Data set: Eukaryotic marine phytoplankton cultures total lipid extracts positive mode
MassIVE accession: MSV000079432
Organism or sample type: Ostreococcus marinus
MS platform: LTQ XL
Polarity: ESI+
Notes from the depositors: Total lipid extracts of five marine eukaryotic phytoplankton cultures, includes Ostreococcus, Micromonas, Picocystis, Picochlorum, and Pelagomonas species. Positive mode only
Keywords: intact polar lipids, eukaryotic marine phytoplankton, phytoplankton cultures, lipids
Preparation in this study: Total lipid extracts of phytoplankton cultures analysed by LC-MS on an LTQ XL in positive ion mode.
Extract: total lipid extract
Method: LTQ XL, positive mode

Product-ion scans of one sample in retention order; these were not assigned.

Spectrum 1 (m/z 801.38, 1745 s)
#ProductMz	norm. int.
591.303	100
343.100	77
757.335	46
713.355	44
353.116	39
299.208	37
309.157	35
397.181	29
724.557	26
265.128	24

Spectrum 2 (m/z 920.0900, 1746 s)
#ProductMz	norm. int.
579.472	100
305.209	67
331.177	39
723.333	37
561.343	22
487.382	15
741.135	14
706.850	10
578.855	7
740.125	7

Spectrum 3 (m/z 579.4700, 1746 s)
#ProductMz	norm. int.
561.368	100
487.370	91
305.218	81
331.185	43
469.381	42
213.170	34
333.257	27
505.293	26
231.122	26
227.182	23

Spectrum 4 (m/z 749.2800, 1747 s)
#ProductMz	norm. int.
291.124	100
335.153	41
705.279	40
661.322	32
353.239	28
247.176	26
623.240	24
309.044	22
265.053	22
299.122	20

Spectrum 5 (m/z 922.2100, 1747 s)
#ProductMz	norm. int.
579.336	100
305.172	91
331.182	43
580.404	39
723.270	38
581.453	34
333.210	22
561.347	21
740.675	18
306.170	15

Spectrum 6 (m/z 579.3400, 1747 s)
#ProductMz	norm. int.
561.428	100
487.379	82
305.196	74
469.295	56
505.491	47
331.237	39
307.240	24
257.059	24
239.233	21
333.282	20

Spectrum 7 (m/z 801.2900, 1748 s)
#ProductMz	norm. int.
343.112	100
591.167	89
757.246	60
353.200	49
309.207	39
441.333	39
299.243	35
265.136	32
581.282	29
397.218	28

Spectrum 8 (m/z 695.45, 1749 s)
#ProductMz	norm. int.
385.297	100
223.123	24
367.319	21
211.046	20
239.116	20
209.125	19
221.078	18
293.082	18
201.028	16
197.111	15

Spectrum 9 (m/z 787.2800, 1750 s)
#ProductMz	norm. int.
591.333	100
743.322	65
329.163	63
265.098	60
699.219	60
353.053	47
397.159	39
285.254	38
309.207	37
479.431	20

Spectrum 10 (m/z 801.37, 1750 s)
#ProductMz	norm. int.
591.282	100
343.235	84
309.246	78
757.436	75
713.411	70
299.268	65
353.083	55
265.123	44
544.492	32
724.643	32

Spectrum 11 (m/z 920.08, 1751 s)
#ProductMz	norm. int.
579.352	100
305.179	68
331.222	34
723.336	32
561.471	21
741.066	14
487.384	12
706.829	10
900.794	7
690.809	7

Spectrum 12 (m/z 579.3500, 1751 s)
#ProductMz	norm. int.
561.323	100
487.411	88
305.098	47
469.297	43
331.274	35
349.210	26
505.429	24
257.209	20
307.237	19
213.184	18

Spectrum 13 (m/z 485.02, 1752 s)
#ProductMz	norm. int.
466.238	100
467.252	95
449.185	49
424.058	41
448.219	19
427.141	17
312.704	17
468.287	16
457.450	14
455.406	13

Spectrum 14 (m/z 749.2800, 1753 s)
#ProductMz	norm. int.
291.251	100
335.196	38
705.311	28
661.215	25
309.168	21
353.213	20
623.292	19
247.181	19
265.201	16
299.249	15

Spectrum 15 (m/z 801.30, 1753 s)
#ProductMz	norm. int.
591.300	100
757.335	66
353.116	61
343.136	48
299.139	44
309.235	41
265.032	37
397.177	35
713.122	33
441.200	30

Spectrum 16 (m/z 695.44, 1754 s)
#ProductMz	norm. int.
385.274	100
293.296	22
211.174	19
367.276	19
197.019	18
209.116	16
222.874	15
199.050	14
225.184	12
239.072	12

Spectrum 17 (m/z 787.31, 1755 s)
#ProductMz	norm. int.
591.348	100
743.348	70
328.963	52
309.130	47
285.168	34
397.153	29
699.250	27
353.149	26
655.444	25
479.295	16

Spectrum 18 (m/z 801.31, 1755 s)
#ProductMz	norm. int.
342.989	100
591.231	75
757.358	62
299.208	59
309.170	51
353.197	45
713.429	38
265.125	35
724.552	30
441.111	30

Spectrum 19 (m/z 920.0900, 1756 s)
#ProductMz	norm. int.
579.347	100
305.241	62
723.283	36
331.206	35
561.388	21
706.866	15
487.432	14
742.909	11
741.273	10
690.873	10

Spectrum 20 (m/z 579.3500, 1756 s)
#ProductMz	norm. int.
561.361	100
487.459	75
305.255	50
469.372	39
331.229	30
505.202	18
239.147	17
255.226	16
241.218	16
257.180	13

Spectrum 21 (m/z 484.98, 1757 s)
#ProductMz	norm. int.
466.204	100
467.173	97
423.988	49
449.283	37
475.118	15
283.257	14
244.287	12
440.175	11
470.224	11
447.940	10

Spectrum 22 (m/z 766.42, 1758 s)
#ProductMz	norm. int.
749.298	100
750.372	14
291.180	10
335.167	5
705.259	4
623.319	4

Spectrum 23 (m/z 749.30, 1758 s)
#ProductMz	norm. int.
291.162	100
661.232	49
335.107	47
309.223	35
623.194	31
705.285	31
247.200	26
299.152	25
317.227	24
353.013	20

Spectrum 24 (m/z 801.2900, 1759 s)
#ProductMz	norm. int.
757.261	100
342.983	98
591.354	97
353.156	61
299.087	57
309.140	56
713.358	48
669.480	45
264.947	38
441.220	26

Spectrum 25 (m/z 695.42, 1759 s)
#ProductMz	norm. int.
385.257	100
367.332	23
199.125	22
211.127	21
223.014	19
293.087	18
197.108	18
237.032	17
209.098	16
253.189	14

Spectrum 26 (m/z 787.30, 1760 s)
#ProductMz	norm. int.
329.146	100
591.251	76
309.013	67
699.296	56
743.229	51
441.303	44
285.120	40
264.980	38
397.278	36
353.047	30

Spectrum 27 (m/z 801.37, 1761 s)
#ProductMz	norm. int.
591.316	100
343.134	92
713.254	65
757.264	62
309.122	54
353.153	48
299.178	45
397.171	39
265.035	36
724.421	30

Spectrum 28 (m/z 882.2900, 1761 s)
#ProductMz	norm. int.
695.445	100
696.432	51
697.508	13

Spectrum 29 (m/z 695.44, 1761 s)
#ProductMz	norm. int.
385.202	100
211.151	24
367.222	20
195.171	20
237.112	19
225.180	16
293.295	16
223.073	15
209.138	14
253.173	13

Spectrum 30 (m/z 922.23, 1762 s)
#ProductMz	norm. int.
579.329	100
305.166	84
331.184	41
580.315	40
723.338	38
561.364	22
581.435	21
740.539	18
724.340	16
333.249	16

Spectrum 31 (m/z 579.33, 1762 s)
#ProductMz	norm. int.
561.438	100
487.423	83
305.141	64
488.492	44
469.381	29
213.071	29
307.173	29
562.408	27
215.213	26
345.192	23

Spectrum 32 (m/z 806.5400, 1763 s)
#ProductMz	norm. int.
788.355	100
787.360	53
789.309	18
329.135	6
591.324	5
309.065	5
592.298	4
353.057	4
285.034	4
265.009	4

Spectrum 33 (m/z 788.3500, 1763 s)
#ProductMz	norm. int.
591.279	100
329.201	95
309.087	78
353.088	73
744.329	66
285.074	66
743.290	50
592.413	49
265.097	46
699.338	39

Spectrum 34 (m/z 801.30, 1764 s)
#ProductMz	norm. int.
757.462	100
299.090	84
591.346	68
309.177	67
713.344	65
342.975	60
353.040	52
485.195	44
265.089	43
397.379	30

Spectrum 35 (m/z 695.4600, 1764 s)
#ProductMz	norm. int.
385.312	100
211.143	25
239.031	20
293.308	20
197.086	18
223.172	17
207.036	16
225.093	14
209.180	14
311.045	13

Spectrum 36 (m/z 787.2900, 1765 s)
#ProductMz	norm. int.
591.316	100
329.076	77
309.166	72
285.129	62
743.413	60
353.135	44
699.433	36
441.120	32
265.073	29
769.349	23

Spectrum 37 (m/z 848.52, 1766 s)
#ProductMz	norm. int.
528.359	100
830.569	98
538.361	97
546.265	89
829.571	70
520.308	66
828.549	57
303.288	46
831.628	45
547.413	30

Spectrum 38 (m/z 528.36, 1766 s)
#ProductMz	norm. int.
425.189	100
200.091	74
206.881	17
181.994	16
218.042	16
162.173	15
154.004	7
222.981	7
496.458	6
211.220	6

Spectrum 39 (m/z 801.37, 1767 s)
#ProductMz	norm. int.
343.137	100
591.278	80
757.400	64
353.028	45
299.024	41
713.276	34
724.556	32
397.197	31
309.087	31
264.985	28

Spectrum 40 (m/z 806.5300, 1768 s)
#ProductMz	norm. int.
788.352	100
787.452	90
789.324	25
329.077	9
592.329	7
591.253	6
309.105	6
285.115	6
353.153	5
397.078	4

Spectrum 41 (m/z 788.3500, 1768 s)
#ProductMz	norm. int.
329.018	100
591.341	84
285.151	79
309.035	66
353.170	60
743.311	54
744.435	53
592.347	51
700.358	50
265.029	40

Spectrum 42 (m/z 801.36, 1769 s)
#ProductMz	norm. int.
343.155	100
591.233	91
757.421	85
309.089	74
299.259	61
397.026	48
485.225	45
669.438	42
353.087	39
441.125	31

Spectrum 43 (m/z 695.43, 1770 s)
#ProductMz	norm. int.
385.229	100
239.134	20
367.240	19
211.194	19
293.212	18
195.151	18
227.160	16
196.937	16
225.172	15
199.102	15

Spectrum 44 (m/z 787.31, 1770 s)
#ProductMz	norm. int.
591.281	100
309.162	81
285.196	71
743.339	67
329.179	64
699.423	63
265.099	42
353.205	38
221.046	34
441.237	25

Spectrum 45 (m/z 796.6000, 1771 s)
#ProductMz	norm. int.
778.514	100
777.487	38
779.545	38
538.318	31
476.293	28
494.388	24
303.290	20
520.382	19
709.300	12
539.429	9

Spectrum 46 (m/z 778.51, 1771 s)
#ProductMz	norm. int.
522.461	100
494.422	60
700.608	55
699.452	52
520.406	49
504.381	47
474.376	43
492.383	39
476.272	34
708.598	28

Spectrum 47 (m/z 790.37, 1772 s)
#ProductMz	norm. int.
773.317	100
772.591	16
758.425	10
591.348	10
315.171	8
353.202	6
309.118	5
729.356	5
271.144	4
265.026	4

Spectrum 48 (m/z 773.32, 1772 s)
#ProductMz	norm. int.
591.374	100
729.367	45
685.326	43
265.172	31
309.105	30
353.116	29
271.106	26
315.307	23
397.046	22
314.679	19

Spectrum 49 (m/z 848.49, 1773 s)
#ProductMz	norm. int.
520.351	100
538.362	99
528.343	96
830.597	88
546.388	88
828.526	74
829.524	73
831.513	60
303.199	56
547.419	35

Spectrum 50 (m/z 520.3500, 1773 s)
#ProductMz	norm. int.
417.288	100
200.040	50
461.276	38
162.052	32
377.222	29
376.348	24
203.029	22
173.165	19
418.099	16
201.153	15

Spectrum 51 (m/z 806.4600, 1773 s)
#ProductMz	norm. int.
787.317	100
788.334	81
789.403	18
329.064	9
591.235	7
285.102	5
309.111	5
353.158	5
265.084	5
397.147	4

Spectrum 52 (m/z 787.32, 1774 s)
#ProductMz	norm. int.
591.285	100
329.131	92
743.341	67
309.123	57
353.206	46
265.111	45
285.173	44
699.413	30
441.110	29
397.219	27

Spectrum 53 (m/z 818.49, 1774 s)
#ProductMz	norm. int.
801.334	100
799.588	19
800.728	14
343.136	8
299.159	7
591.319	7
353.168	5
309.129	5
802.322	4
757.397	4

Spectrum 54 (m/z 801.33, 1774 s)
#ProductMz	norm. int.
309.174	100
591.286	97
757.339	87
353.182	81
343.220	65
441.172	65
538.471	40
503.194	38
581.270	35
299.172	32

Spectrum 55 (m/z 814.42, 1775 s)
#ProductMz	norm. int.
796.560	100
795.495	33
754.509	15
797.549	9
613.431	9
755.451	6
711.480	4
674.364	3

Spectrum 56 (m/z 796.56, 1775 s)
#ProductMz	norm. int.
538.231	100
476.425	89
520.418	50
494.330	43
303.267	29
693.387	24
341.383	19
519.543	19
536.453	18
518.519	18

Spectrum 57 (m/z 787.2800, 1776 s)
#ProductMz	norm. int.
329.152	100
743.386	71
591.179	67
309.119	53
699.417	52
265.074	52
353.169	40
285.303	40
397.067	38
681.215	29

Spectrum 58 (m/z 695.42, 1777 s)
#ProductMz	norm. int.
385.283	100
201.198	24
211.089	21
223.129	20
293.287	20
237.095	20
209.076	18
196.971	18
239.029	16
205.102	16

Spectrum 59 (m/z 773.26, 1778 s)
#ProductMz	norm. int.
591.310	100
309.111	43
315.119	43
729.370	41
271.109	40
353.062	38
685.496	36
265.085	31
397.172	26
538.279	15

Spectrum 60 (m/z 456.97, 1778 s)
#ProductMz	norm. int.
439.071	100
421.242	56
401.181	52
236.110	22
438.057	21
396.354	20
235.027	20
411.217	20
244.093	16
402.350	15

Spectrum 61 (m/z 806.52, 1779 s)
#ProductMz	norm. int.
787.332	100
788.335	75
789.351	16
329.106	7
591.211	7
285.139	6
309.093	6
265.017	5
353.081	5
592.402	5

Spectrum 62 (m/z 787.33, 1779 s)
#ProductMz	norm. int.
591.322	100
329.123	98
743.313	80
285.119	70
309.176	53
699.343	46
353.190	43
265.003	38
397.263	34
441.095	21

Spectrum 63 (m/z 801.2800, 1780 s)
#ProductMz	norm. int.
343.145	100
757.328	99
591.314	84
308.995	62
713.252	51
353.290	48
265.087	45
485.212	45
397.109	39
299.235	37

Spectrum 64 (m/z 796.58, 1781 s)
#ProductMz	norm. int.
538.437	100
476.352	64
303.164	60
520.360	53
494.477	50
484.367	14
301.377	12
305.270	11
361.255	11
778.352	10

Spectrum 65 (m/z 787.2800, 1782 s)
#ProductMz	norm. int.
591.346	100
329.099	69
699.310	54
285.042	52
743.315	51
309.224	44
353.317	38
265.127	36
397.171	35
311.126	23

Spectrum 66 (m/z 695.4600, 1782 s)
#ProductMz	norm. int.
385.285	100
367.342	26
239.202	22
221.202	18
225.215	16
207.170	15
209.121	14
213.156	14
197.010	14
223.030	13

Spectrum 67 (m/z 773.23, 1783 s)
#ProductMz	norm. int.
591.258	100
315.021	76
685.372	60
270.974	44
309.144	40
353.165	39
265.048	38
397.124	38
729.318	30
641.260	22

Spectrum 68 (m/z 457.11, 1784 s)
#ProductMz	norm. int.
439.122	100
421.226	76
438.451	62
235.117	22
411.048	17
244.016	16
401.136	16
285.202	12
236.135	10
402.194	9

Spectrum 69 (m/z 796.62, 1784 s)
#ProductMz	norm. int.
778.509	100
538.312	71
476.312	54
777.541	54
494.356	53
520.388	41
303.192	34
779.509	33
709.311	22
539.369	17

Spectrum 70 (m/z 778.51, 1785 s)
#ProductMz	norm. int.
522.426	100
700.512	82
492.321	71
699.439	70
520.472	65
474.267	64
476.362	58
494.416	55
521.384	40
518.293	37

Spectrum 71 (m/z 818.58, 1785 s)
#ProductMz	norm. int.
801.386	100
799.606	32
800.744	25
802.396	12
343.106	9
591.258	8
299.096	7
309.052	5
353.236	5
265.129	4

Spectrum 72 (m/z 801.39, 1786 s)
#ProductMz	norm. int.
343.127	100
591.284	100
757.253	90
299.230	67
713.329	64
309.156	62
538.501	59
353.023	57
265.010	42
537.288	34

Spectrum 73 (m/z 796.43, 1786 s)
#ProductMz	norm. int.
538.469	100
476.362	60
494.271	60
520.326	50
303.271	41
417.320	12
435.376	10
305.309	9
275.145	8
478.091	8

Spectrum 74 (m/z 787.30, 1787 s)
#ProductMz	norm. int.
329.118	100
591.283	77
743.240	55
285.185	51
699.379	51
309.108	45
265.110	44
397.216	42
353.221	28
503.179	26

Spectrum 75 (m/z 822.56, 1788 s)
#ProductMz	norm. int.
520.329	100
803.489	76
804.477	75
538.333	70
502.310	53
303.198	30
521.434	26
805.513	20
539.528	18
503.459	15

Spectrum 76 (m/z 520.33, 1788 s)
#ProductMz	norm. int.
236.175	100
502.406	97
417.267	45
359.361	38
200.102	26
461.347	26
503.448	22
376.371	16
218.073	15
237.115	15

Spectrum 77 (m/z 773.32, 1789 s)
#ProductMz	norm. int.
314.984	100
591.229	98
309.073	84
729.367	65
353.140	53
271.115	52
685.312	39
265.160	38
441.272	30
220.982	25

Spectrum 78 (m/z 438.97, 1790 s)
#ProductMz	norm. int.
421.243	100
285.281	12
365.953	3

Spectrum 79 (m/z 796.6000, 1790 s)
#ProductMz	norm. int.
538.340	100
778.524	78
476.336	61
494.354	57
303.208	52
520.297	48
777.510	45
779.555	26
495.403	19
539.393	16

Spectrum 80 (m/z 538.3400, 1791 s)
#ProductMz	norm. int.
303.211	100
435.292	65
520.396	30
379.301	27
479.229	17
305.132	15
436.317	11
236.174	7
304.210	6
394.159	5

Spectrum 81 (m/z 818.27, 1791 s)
#ProductMz	norm. int.
801.379	100
799.529	53
798.519	35
800.665	27
343.142	10
591.234	8
353.143	6
309.102	5
757.294	4
299.101	4

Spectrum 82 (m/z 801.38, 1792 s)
#ProductMz	norm. int.
343.148	100
591.286	99
265.153	95
299.088	83
713.332	81
757.280	71
309.136	63
353.124	62
397.220	56
255.175	33

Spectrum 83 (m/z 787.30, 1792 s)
#ProductMz	norm. int.
591.262	100
743.283	63
329.107	59
699.334	56
285.180	40
265.018	33
353.105	30
221.003	27
309.194	26
485.133	21

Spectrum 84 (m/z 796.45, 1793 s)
#ProductMz	norm. int.
538.407	100
476.407	68
494.259	59
520.426	45
303.244	35
484.252	11
485.296	8
305.248	8
417.347	8
373.207	8

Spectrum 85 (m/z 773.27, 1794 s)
#ProductMz	norm. int.
591.277	100
685.362	63
315.187	59
729.271	55
353.112	46
441.120	37
271.103	37
309.137	36
265.069	34
397.205	34

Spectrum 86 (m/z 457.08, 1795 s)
#ProductMz	norm. int.
439.163	100
421.289	59
438.463	33
411.127	13
235.089	11
285.264	11
236.102	7
244.136	6
401.247	5
399.175	3

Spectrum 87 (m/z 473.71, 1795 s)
#ProductMz	norm. int.
252.999	100
456.002	47
455.083	43
385.235	39
341.146	36
243.022	29
297.190	24
429.287	23
254.083	17
208.973	14

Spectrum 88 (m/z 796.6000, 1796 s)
#ProductMz	norm. int.
538.356	100
494.301	79
476.323	74
778.547	70
520.361	66
303.198	59
777.613	36
779.566	21
539.359	21
477.363	19

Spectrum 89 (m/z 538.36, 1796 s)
#ProductMz	norm. int.
303.229	100
435.257	42
520.322	26
304.195	17
379.326	14
436.366	14
521.363	12
179.032	8
236.152	7
449.420	7

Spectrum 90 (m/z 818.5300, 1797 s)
#ProductMz	norm. int.
801.406	100
799.496	71
800.748	49
343.082	9
591.271	8
309.126	6
299.143	5
353.200	5
757.312	4
802.293	4

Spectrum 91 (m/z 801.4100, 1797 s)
#ProductMz	norm. int.
757.280	100
591.263	85
343.100	53
713.219	51
265.108	49
309.046	47
397.270	44
299.097	43
353.125	42
255.289	37

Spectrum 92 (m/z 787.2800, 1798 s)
#ProductMz	norm. int.
591.314	100
329.119	90
285.104	51
743.422	47
264.939	39
309.268	35
611.365	30
699.276	26
353.077	25
485.289	24

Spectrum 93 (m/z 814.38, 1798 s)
#ProductMz	norm. int.
796.536	100
795.548	25
794.509	11
797.517	7

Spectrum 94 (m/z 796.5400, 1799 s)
#ProductMz	norm. int.
494.295	100
538.361	88
520.299	77
476.260	68
303.230	48
484.259	30
485.326	21
417.302	16
305.329	15
466.301	14

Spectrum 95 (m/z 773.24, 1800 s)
#ProductMz	norm. int.
591.291	100
315.096	63
729.357	55
265.100	47
309.161	40
221.083	39
271.161	32
397.191	27
353.201	25
685.316	24

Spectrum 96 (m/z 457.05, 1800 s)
#ProductMz	norm. int.
438.975	100
421.151	45
234.998	13
411.062	8
236.070	7
285.236	6
244.150	5
401.359	5
372.220	4
237.065	3

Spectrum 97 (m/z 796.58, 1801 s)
#ProductMz	norm. int.
538.325	100
476.297	80
494.369	75
303.210	63
778.461	59
520.344	57
539.325	24
777.494	22
779.512	19
477.416	17

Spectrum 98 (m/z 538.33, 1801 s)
#ProductMz	norm. int.
303.195	100
435.233	60
520.405	38
304.296	20
379.248	17
275.189	15
521.460	13
305.253	12
179.112	10
236.190	8

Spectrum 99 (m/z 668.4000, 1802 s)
#ProductMz	norm. int.
410.242	100
494.304	63
476.309	59
392.220	33
632.449	22
495.313	20
411.217	17
477.329	17
633.526	9
393.321	5

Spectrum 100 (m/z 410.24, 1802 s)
#ProductMz	norm. int.
236.089	100
374.262	62
392.187	59
249.089	26
144.034	14
237.161	11
375.299	11
393.231	10
140.910	9
333.062	6

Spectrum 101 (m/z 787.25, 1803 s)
#ProductMz	norm. int.
591.239	100
309.145	87
353.136	82
329.209	75
743.415	65
265.071	63
285.041	63
699.210	48
397.167	27
500.359	22

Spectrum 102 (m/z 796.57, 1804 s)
#ProductMz	norm. int.
538.478	100
494.330	69
484.210	69
476.352	62
520.246	58
303.286	40
466.342	27
529.352	25
485.215	23
547.357	20

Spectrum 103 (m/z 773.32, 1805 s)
#ProductMz	norm. int.
591.275	100
314.950	68
353.151	53
397.065	49
309.068	47
271.108	47
441.266	44
729.230	44
265.180	43
685.311	39

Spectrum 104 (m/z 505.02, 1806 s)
#ProductMz	norm. int.
487.176	100
333.295	30
486.117	13
413.190	12
194.953	10
241.151	7
488.203	7
351.289	6
444.028	6
426.025	4

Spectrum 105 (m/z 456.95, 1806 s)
#ProductMz	norm. int.
439.147	100
421.221	68
438.498	53
235.080	23
411.165	18
236.090	16
244.148	15
372.357	11
236.970	10
285.200	8

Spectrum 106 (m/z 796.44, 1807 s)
#ProductMz	norm. int.
538.333	100
494.378	84
476.309	73
303.229	66
520.326	57
778.588	35
539.408	31
777.789	21
477.407	19
495.438	17

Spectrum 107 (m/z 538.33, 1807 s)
#ProductMz	norm. int.
303.285	100
435.295	44
379.277	28
520.426	25
305.230	16
304.317	15
479.194	14
436.377	12
236.137	11
178.986	10

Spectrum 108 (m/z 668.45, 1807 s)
#ProductMz	norm. int.
410.210	100
494.361	67
476.364	66
392.239	34
632.475	24
495.333	17
411.245	17
477.389	16
633.530	10
393.243	6

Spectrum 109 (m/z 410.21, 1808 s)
#ProductMz	norm. int.
236.097	100
374.369	67
392.218	58
249.194	30
393.300	15
144.061	12
375.201	8
289.142	6
333.255	5
237.086	5

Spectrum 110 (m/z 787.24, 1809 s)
#ProductMz	norm. int.
329.049	100
743.470	94
591.359	93
285.187	62
353.123	58
265.044	50
699.228	43
309.059	37
311.207	26
397.186	21

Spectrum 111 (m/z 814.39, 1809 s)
#ProductMz	norm. int.
796.543	100
795.563	30
794.555	23
797.483	8

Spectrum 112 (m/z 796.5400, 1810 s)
#ProductMz	norm. int.
538.396	100
476.297	72
494.244	60
520.275	60
484.280	48
485.327	37
529.330	32
466.299	24
467.287	23
303.168	23

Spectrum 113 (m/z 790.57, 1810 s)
#ProductMz	norm. int.
773.319	100
772.693	26
591.297	11
771.557	10
315.138	7
353.216	5
271.190	5
397.167	4
774.341	4
729.339	4

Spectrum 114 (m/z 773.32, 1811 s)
#ProductMz	norm. int.
591.241	100
315.047	84
271.083	69
729.194	53
309.018	45
685.385	40
397.246	32
265.111	31
452.332	23
441.140	22

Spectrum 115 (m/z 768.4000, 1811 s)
#ProductMz	norm. int.
466.406	100
538.455	79
448.420	72
303.261	70
520.303	63
537.556	22
628.209	21
335.231	19
665.637	17
435.267	17

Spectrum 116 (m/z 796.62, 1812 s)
#ProductMz	norm. int.
538.380	100
476.319	73
494.320	68
520.363	62
303.217	54
539.440	39
778.534	32
477.319	23
521.378	21
495.349	18

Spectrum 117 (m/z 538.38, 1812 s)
#ProductMz	norm. int.
303.254	100
435.291	51
520.383	23
379.205	22
304.217	14
436.239	11
275.276	11
236.242	10
479.463	8
285.302	7

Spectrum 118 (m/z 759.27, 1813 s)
#ProductMz	norm. int.
591.346	100
300.908	85
671.352	62
309.097	61
257.187	53
353.185	50
715.263	44
265.118	33
539.437	30
495.197	28
